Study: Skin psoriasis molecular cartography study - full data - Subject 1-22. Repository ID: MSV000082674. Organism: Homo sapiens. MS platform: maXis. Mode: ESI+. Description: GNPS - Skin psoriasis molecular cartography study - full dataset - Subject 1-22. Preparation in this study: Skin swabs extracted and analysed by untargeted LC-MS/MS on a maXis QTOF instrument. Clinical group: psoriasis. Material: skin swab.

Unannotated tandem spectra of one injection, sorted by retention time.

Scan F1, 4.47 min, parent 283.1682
107.048:999  141.161:127  148.081:139  161.093:172  167.097:102  168.032:71  181.113:118  189.128:280  190.130:208  205.018:63  223.146:125  235.978:98  241.018:82  267.156:120  272.840:67  278.119:71  283.164:919

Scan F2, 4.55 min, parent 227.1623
119.050:966  119.085:852  149.098:999  150.063:672  151.138:410  165.127:672  186.953:557  193.160:557  194.158:590  204.017:836  211.172:590

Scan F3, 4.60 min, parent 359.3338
205.125:66  219.172:143  240.234:999  241.231:165  259.173:61  305.225:40  319.949:71  323.220:54  339.233:43  341.273:87  359.333:449

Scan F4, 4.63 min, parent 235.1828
86.096:101  87.101:26  192.948:41  210.949:15  235.180:999

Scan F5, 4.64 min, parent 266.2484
121.051:53  166.093:186  166.119:168  167.002:65  184.097:144  191.113:150  206.050:77  236.232:189  246.231:212  247.232:150  251.203:189  262.058:153  266.251:999

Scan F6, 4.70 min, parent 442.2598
109.106:130  183.174:74  191.183:68  195.102:64  206.049:452  225.155:84  239.084:64  240.230:999  241.129:78  258.036:105  285.191:41  307.278:99  327.960:142  341.235:68  343.296:68  362.007:105  386.248:109  399.076:146  421.268:55  423.202:58  423.233:179  423.282:111  440.228:76

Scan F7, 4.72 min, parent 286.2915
240.232:999  241.238:101  286.293:285

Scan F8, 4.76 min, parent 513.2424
99.042:43  145.047:166  153.054:77  176.921:38  177.809:106  178.111:146  184.061:146  199.091:185  221.132:110  225.962:84  273.071:130  339.290:38  340.879:82  346.825:120  369.168:41  410.173:139  460.156:74  467.242:77  488.119:86  511.216:72  513.247:999

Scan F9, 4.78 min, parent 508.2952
87.042:278  89.060:563  113.063:141  117.089:235  133.083:551  143.107:90  163.076:999  175.033:205  175.092:423  184.109:363  193.086:256  209.151:192  308.759:162  316.124:137  327.083:248  339.144:115  350.936:179  387.241:179  395.134:47  399.267:154  467.056:158  468.073:196  475.145:132  491.277:222

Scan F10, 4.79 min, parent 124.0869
107.087:112  124.086:999

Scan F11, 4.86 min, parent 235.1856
86.097:999  206.152:122  210.953:122  213.045:104  217.101:199  230.003:143

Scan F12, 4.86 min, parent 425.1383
179.104:153  226.926:45  241.242:146  278.195:157  307.148:127  320.901:180  331.995:67  335.218:82  345.022:165  367.090:82  400.012:127  400.692:168  401.908:153  404.285:64  422.254:165  425.134:999

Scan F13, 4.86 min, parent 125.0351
84.962:999  102.966:116

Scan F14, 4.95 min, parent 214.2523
84.959:164  90.905:139  143.994:121  155.107:136  172.216:97  198.052:164  214.250:999

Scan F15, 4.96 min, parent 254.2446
109.102:519  156.172:799  179.143:466  220.216:280  224.235:999  235.095:639  236.227:480

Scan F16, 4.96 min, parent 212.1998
93.066:107  119.047:148  152.010:160  193.155:91  195.137:117  212.199:999

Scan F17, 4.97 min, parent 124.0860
113.890:37  124.085:999

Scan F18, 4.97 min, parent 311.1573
99.076:269  99.115:187  105.064:82  119.052:999  119.085:418  120.053:289  123.084:277  142.081:336  143.011:98  155.179:90  157.100:328  168.035:133  175.107:324  176.112:472  196.086:203  205.005:156  209.113:215  258.013:273  258.199:199  271.268:164  288.028:180  288.111:156  289.107:187  293.151:140  309.123:289  309.203:140  309.248:43

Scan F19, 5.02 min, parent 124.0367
124.040:326  124.089:999

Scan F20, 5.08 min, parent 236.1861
86.094:948  119.047:204  149.053:217  151.069:162  188.170:145  217.080:234  229.993:306  236.186:999

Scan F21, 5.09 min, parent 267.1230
85.102:356  113.058:698  114.062:356  119.050:999  131.068:226  137.060:311  166.984:316  174.988:236  178.021:266  208.056:211  209.125:321  211.949:231  249.109:949  249.998:80  250.959:311  267.120:562

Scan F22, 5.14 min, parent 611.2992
87.046:162  133.091:217  157.125:168  159.101:180  177.110:177  197.075:182  265.166:281  296.011:127  319.034:139  330.069:67  369.243:93  389.013:162  424.213:151  426.933:67  435.896:84  463.262:72  496.146:110  518.972:116  524.926:87  552.150:93  567.209:75  592.891:93  593.285:107  595.120:188  608.172:72  609.303:104  609.323:122  611.307:999

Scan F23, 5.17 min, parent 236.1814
86.096:999  125.033:171  206.091:203  209.044:189  216.968:168

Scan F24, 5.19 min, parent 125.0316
84.962:999  104.026:429  125.034:957

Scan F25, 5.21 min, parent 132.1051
86.098:123  132.103:999

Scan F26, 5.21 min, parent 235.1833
86.097:128  125.032:30  175.101:45  188.007:60  204.074:47  210.957:37  212.994:55  235.180:999

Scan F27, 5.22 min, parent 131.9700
86.095:999  87.099:553

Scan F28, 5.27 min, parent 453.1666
121.062:48  268.262:999  269.269:116  271.158:62  277.020:45  367.019:56  369.864:50  431.851:42  450.300:40  451.318:739  453.171:211

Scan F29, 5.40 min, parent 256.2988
118.091:103  144.177:33  151.147:105  173.071:74  195.133:98  197.156:143  203.081:95  214.184:98  237.186:90  256.298:999

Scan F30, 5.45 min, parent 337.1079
98.097:282  115.072:213  257.101:213  319.196:252  319.233:239  319.276:239  335.216:239  337.104:999

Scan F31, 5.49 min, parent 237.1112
86.098:132  87.099:295  91.057:167  119.050:999  125.033:66  145.099:99  222.062:148  237.112:317

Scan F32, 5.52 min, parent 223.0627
115.004:311  177.140:79  177.956:286  180.070:195  193.987:183  209.015:244  223.065:999

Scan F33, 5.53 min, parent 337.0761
213.113:178  234.928:131  236.928:121  252.224:201  296.950:201  318.144:164  319.172:50  319.242:231  331.227:137  333.203:181  335.178:114  335.219:275  337.076:999

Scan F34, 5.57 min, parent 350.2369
140.038:999  141.036:202  175.113:195  201.165:191  205.127:117  314.138:170  331.021:117  331.280:159  345.111:124  350.235:365

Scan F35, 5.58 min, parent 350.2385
113.057:75  134.012:79  140.038:999  151.093:91  162.996:42  231.015:95  249.182:77  251.128:125  290.204:71  321.159:81  321.892:57  331.187:77  331.214:103  350.235:241

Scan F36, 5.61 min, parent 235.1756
86.097:127  107.067:23  179.102:37  193.947:38  235.179:999

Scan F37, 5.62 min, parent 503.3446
117.087:249  133.085:217  190.044:205  217.014:209  227.162:209  240.090:193  285.166:44  289.184:265  313.198:144  320.291:999  321.299:128  322.771:72  332.140:213  349.204:124  358.070:96  367.193:68  407.212:76  420.994:128  457.289:349  458.174:257  465.160:177  485.072:180  485.273:120  501.277:132  503.347:393

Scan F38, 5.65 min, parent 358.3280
91.051:213  111.082:270  119.050:999  120.059:191  187.099:173  229.185:76  233.113:151  275.203:144  291.193:234  299.130:72  306.275:195  313.209:159  322.316:180  333.200:130  340.318:173  358.327:76

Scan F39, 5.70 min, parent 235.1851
86.100:158  122.100:39  152.943:56  196.983:12  210.951:35  217.100:57  229.073:41  235.182:999

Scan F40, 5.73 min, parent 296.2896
208.087:158  219.197:147  221.765:83  225.023:79  257.252:158  270.922:166  296.293:999

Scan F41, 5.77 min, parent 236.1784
86.095:999  107.050:203  192.119:256  201.236:73

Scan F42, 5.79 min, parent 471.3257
171.097:936  197.082:983  217.200:396  233.067:666  258.946:587  263.048:697  315.181:999  322.077:824  325.223:872  341.161:903  347.052:666  368.126:761  369.143:475  372.092:729  412.207:761  434.187:983  446.138:333  446.201:697  456.248:475  458.409:317

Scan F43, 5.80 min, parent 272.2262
90.055:999  91.058:61  95.087:55

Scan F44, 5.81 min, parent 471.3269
111.082:999  140.091:513  163.076:597  213.013:847  235.162:819  244.830:680  245.021:486  296.297:527  357.149:707  366.032:513  368.122:610  372.233:513  383.191:569  423.165:555  433.127:388  447.035:444  450.333:680

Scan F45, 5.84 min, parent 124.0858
123.092:184  124.037:269  124.086:999

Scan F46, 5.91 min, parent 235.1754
86.097:110  87.112:12  125.031:30  179.104:97  222.946:30  235.179:999

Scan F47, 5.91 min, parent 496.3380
89.065:160  104.110:183  184.074:206  201.052:106  243.156:83  257.191:137  325.394:75  355.951:80  380.242:116  393.161:62  413.185:108  424.312:119  442.193:67  455.114:93  457.244:114  496.334:999

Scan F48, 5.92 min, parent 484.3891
134.087:178  245.110:213  246.985:218  265.159:235  269.211:142  273.241:253  283.178:186  287.199:195  291.262:151  327.199:377  339.156:204  342.285:231  359.259:235  363.091:302  387.156:124  400.092:226  418.263:235  421.168:182  431.069:129  449.337:138  467.239:49  467.302:231  467.359:999  468.370:555

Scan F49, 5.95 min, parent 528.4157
117.094:186  151.150:421  178.115:470  195.099:509  206.044:382  243.181:441  273.234:558  277.931:558  322.315:480  382.182:382  396.200:245  402.164:313  414.257:470  419.949:353  420.173:284  487.204:431  504.074:343  511.389:999  512.370:353

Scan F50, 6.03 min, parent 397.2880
151.098:237  277.172:158  296.297:361  315.202:94  319.285:54  320.286:223  337.172:183  361.272:331  378.259:272  379.818:119  395.236:326  397.292:999

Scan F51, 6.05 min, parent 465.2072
196.835:49  220.035:152  237.050:54  319.182:144  319.216:89  365.141:184  367.124:89  385.291:999  386.043:43  386.298:187  387.298:130  401.152:76  417.142:65  419.153:135  435.149:76  437.190:149  440.160:214  441.153:179  442.176:179  443.191:111  444.174:62  448.400:65  456.207:87  458.164:130  459.114:76  461.207:49  463.295:135
